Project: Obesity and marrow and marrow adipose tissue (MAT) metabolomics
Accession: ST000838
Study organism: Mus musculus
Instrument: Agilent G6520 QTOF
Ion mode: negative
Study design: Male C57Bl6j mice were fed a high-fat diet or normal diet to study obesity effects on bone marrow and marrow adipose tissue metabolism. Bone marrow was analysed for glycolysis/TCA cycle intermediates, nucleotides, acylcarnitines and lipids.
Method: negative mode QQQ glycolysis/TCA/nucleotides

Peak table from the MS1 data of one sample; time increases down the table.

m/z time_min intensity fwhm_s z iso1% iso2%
531.295 31.23 8.4e2 7 - - -
250.983 31.27 1.3e3 16 - - -
270.901 31.27 1.1e3 18 - - -
329.926 31.27 9.0e2 9 - - -
318.068 31.27 8.6e2 11 - - -
177.041 31.28 8.9e2 11 - - -
504.284 31.28 8.0e2 34 - - -
489.281 31.30 2.0e3 161 - - -
263.057 31.30 9.6e2 15 - - -
293.893 31.30 9.0e2 53 - - -
285.102 31.30 8.8e2 26 - - -
290.910 31.32 1.6e3 81 - - -
313.911 31.32 1.3e3 68 - - -
276.934 31.32 1.2e3 23 - - -
297.825 31.32 9.7e2 71 - - -
396.870 31.33 1.1e3 7 - - -
389.123 31.35 1.4e3 32 - - -
309.107 31.35 8.4e2 9 - - -
260.921 31.36 9.0e2 16 - - -
515.284 31.38 1.3e3 35 - - -
177.044 31.38 9.9e2 4 - - -
275.109 31.41 1.0e3 42 - - -
502.265 31.41 9.9e2 10 - - -
260.920 31.43 1.0e3 13 - - -
444.981 31.43 9.1e2 26 - - -
502.256 31.43 8.9e2 15 - - -
250.983 31.45 1.5e3 57 - - -
513.295 31.45 1.1e3 71 - - -
198.958 31.46 1.4e3 14 - - -
290.071 31.48 8.2e2 28 - - -
529.295 31.50 1.1e3 9 - - -
212.932 31.51 1.4e3 109 - - -
325.188 31.51 1.4e3 9 - - -
472.252 31.53 8.6e2 14 - - -
227.201 31.55 9.2e2 8 - - -
458.229 31.56 8.0e2 18 - - -
265.150 31.58 9.7e2 59 - - -
263.062 31.58 9.5e2 14 - - -
517.282 31.58 9.4e2 29 - - -
291.102 31.58 7.9e2 13 - - -
276.934 31.61 1.0e3 28 - - -
326.025 31.63 1.6e3 23 - - -
347.093 31.63 1.4e3 11 - - -
331.105 31.63 1.3e3 15 - - -
250.045 31.63 1.3e3 10 - - -
486.256 31.63 1.1e3 25 - - -
635.361 31.65 8.7e2 112 - - -
488.277 31.66 1.2e3 23 - - -
331.100 31.66 1.2e3 13 - - -
338.899 31.68 1.0e3 108 - - -
281.251 31.68 8.9e2 56 - - -
235.925 31.68 8.2e2 39 - - -
473.273 31.70 1.0e3 17 - - -
433.297 31.76 1.2e3 59 - - -
199.807 31.76 9.2e2 138 - - -
396.869 31.80 1.4e3 46 1 35 -
329.096 31.80 1.4e3 58 - - -
272.886 31.80 1.1e3 39 - - -
177.040 31.80 1.1e3 14 - - -
230.990 31.81 1.3e3 13 - - -
297.031 31.81 1.1e3 29 - - -
326.027 31.85 1.2e3 15 - - -
515.288 31.85 1.1e3 8 - - -
280.987 31.85 9.8e2 10 - - -
488.281 31.86 1.4e3 29 - - -
250.042 31.86 1.0e3 4 - - -
294.891 31.86 8.5e2 85 - - -
529.296 31.90 1.0e3 7 - - -
270.900 31.91 9.8e2 10 - - -
331.101 31.96 1.3e3 24 - - -
276.933 31.96 9.9e2 12 - - -
317.092 31.96 8.7e2 11 - - -
462.269 31.98 8.4e2 10 - - -
260.922 31.99 1.1e3 104 - - -
285.101 31.99 9.4e2 43 - - -
311.911 32.01 1.8e3 70 - - -
276.935 32.01 1.2e3 36 - - -
365.033 32.03 8.8e2 48 - - -
473.269 32.03 8.0e2 12 - - -
515.283 32.04 1.4e3 44 - - -
262.068 32.04 8.9e2 11 - - -
250.047 32.06 1.1e3 5 - - -
502.266 32.08 8.2e2 12 - - -
346.093 32.08 8.1e2 30 - - -
503.280 32.11 1.6e3 7 - - -
255.826 32.11 1.2e3 109 - - -
291.100 32.13 8.0e2 32 - - -
313.911 32.14 1.5e3 62 - - -
198.958 32.16 1.1e3 16 - - -
280.989 32.18 8.2e2 13 - - -
503.276 32.21 1.4e3 8 - - -
272.887 32.21 1.1e3 39 - - -
472.250 32.21 9.5e2 70 - - -
275.108 32.21 9.3e2 32 - - -
530.305 32.21 8.0e2 42 - - -
486.254 32.24 1.1e3 29 - - -
346.882 32.24 8.0e2 96 - - -
194.909 32.26 2.2e3 365 - - -
253.022 32.28 1.1e3 12 - - -
433.293 32.29 8.8e2 9 - - -
394.980 32.29 8.1e2 42 - - -
329.097 32.33 1.2e3 36 - - -
430.977 32.33 1.0e3 81 - - -
263.057 32.34 1.1e3 4 - - -
529.292 32.38 1.4e3 111 - - -
503.274 32.38 1.2e3 6 - - -
503.279 32.39 1.5e3 102 - - -
356.998 32.39 1.5e3 154 - - -
341.040 32.39 1.1e3 9 - - -
317.095 32.39 9.9e2 32 - - -
253.017 32.41 1.1e3 12 - - -
513.289 32.43 8.3e2 8 - - -
250.985 32.44 1.4e3 16 - - -
195.036 32.44 1.0e3 59 - - -
263.062 32.44 9.1e2 8 - - -
293.181 32.44 8.8e2 122 - - -
164.837 32.44 8.4e2 7 - - -
326.024 32.48 1.2e3 59 - - -
285.102 32.48 1.1e3 18 - - -
515.291 32.49 9.6e2 15 - - -
513.299 32.51 9.1e2 9 - - -
486.256 32.53 1.3e3 60 - - -
365.894 32.53 9.2e2 65 - - -
281.252 32.53 9.1e2 18 - - -
390.127 32.53 8.3e2 43 - - -
389.122 32.54 1.2e3 75 - - -
250.982 32.56 1.2e3 7 - - -
297.032 32.58 1.2e3 87 - - -
227.203 32.58 1.1e3 74 - - -
488.281 32.59 1.3e3 53 - - -
280.986 32.62 1.0e3 46 - - -
250.043 32.64 1.1e3 14 - - -
444.979 32.67 1.0e3 50 - - -
128.035 32.67 9.2e2 99 - - -
311.911 32.71 1.8e3 113 - - -
199.807 32.72 1.1e3 92 - - -
527.281 32.74 9.1e2 52 - - -
309.104 32.77 8.4e2 18 - - -
257.928 32.79 1.5e3 40 - - -
388.135 32.79 1.1e3 93 - - -
272.889 32.79 1.1e3 25 - - -
331.100 32.79 1.0e3 22 - - -
515.285 32.81 1.0e3 37 - - -
517.285 32.81 9.1e2 48 - - -
293.894 32.81 8.8e2 60 - - -
276.935 32.82 1.1e3 93 - - -
250.982 32.84 1.5e3 125 - - -
275.110 32.86 1.0e3 15 - - -
357.001 32.87 1.3e3 6 - - -
263.061 32.87 1.1e3 16 - - -
513.297 32.87 8.3e2 27 - - -
330.980 32.91 1.6e3 16 - - -
250.041 32.91 9.5e2 7 - - -
297.157 32.91 8.1e2 41 - - -
241.219 32.92 8.9e2 33 - - -
444.980 32.92 8.5e2 29 - - -
501.269 32.94 1.4e3 28 - - -
463.270 32.94 9.0e2 21 - - -
212.932 32.96 1.3e3 12 - - -
285.102 32.96 1.1e3 12 - - -
331.105 32.96 9.9e2 29 - - -
253.016 32.96 8.5e2 8 - - -
329.927 32.96 8.0e2 48 - - -
275.107 32.97 1.0e3 17 - - -
331.925 33.01 7.9e2 22 - - -
488.277 33.02 1.1e3 10 - - -
265.150 33.07 1.2e3 120 - - -
209.065 33.09 1.0e3 11 - - -
341.034 33.11 1.2e3 37 - - -
317.094 33.11 9.8e2 9 - - -
276.053 33.14 1.4e3 81 - - -
164.839 33.16 8.8e2 113 - - -
309.106 33.17 8.5e2 19 - - -
326.025 33.19 1.4e3 54 - - -
488.278 33.21 9.9e2 29 - - -
346.880 33.21 9.1e2 71 - - -
331.101 33.24 8.9e2 8 - - -
250.043 33.25 1.2e3 10 - - -
313.911 33.27 1.2e3 33 - - -
430.977 33.27 9.7e2 30 - - -
341.038 33.30 1.2e3 8 - - -
285.099 33.32 1.1e3 5 - - -
209.068 33.34 1.1e3 19 - - -
317.094 33.35 1.1e3 47 - - -
502.256 33.35 8.9e2 7 - - -
331.106 33.37 8.7e2 7 - - -
263.058 33.39 1.6e3 39 - - -
250.042 33.40 1.2e3 11 - - -
463.267 33.42 8.0e2 21 - - -
291.103 33.45 9.9e2 17 - - -
253.020 33.47 1.2e3 7 - - -
444.979 33.47 8.4e2 35 - - -
365.892 33.50 9.2e2 49 - - -
250.040 33.52 9.7e2 8 - - -
463.273 33.54 8.8e2 16 - - -
337.903 33.57 1.2e3 97 - - -
275.108 33.57 1.2e3 67 - - -
280.985 33.57 8.2e2 26 - - -
515.285 33.59 1.1e3 42 - - -
388.140 33.59 9.1e2 8 - - -
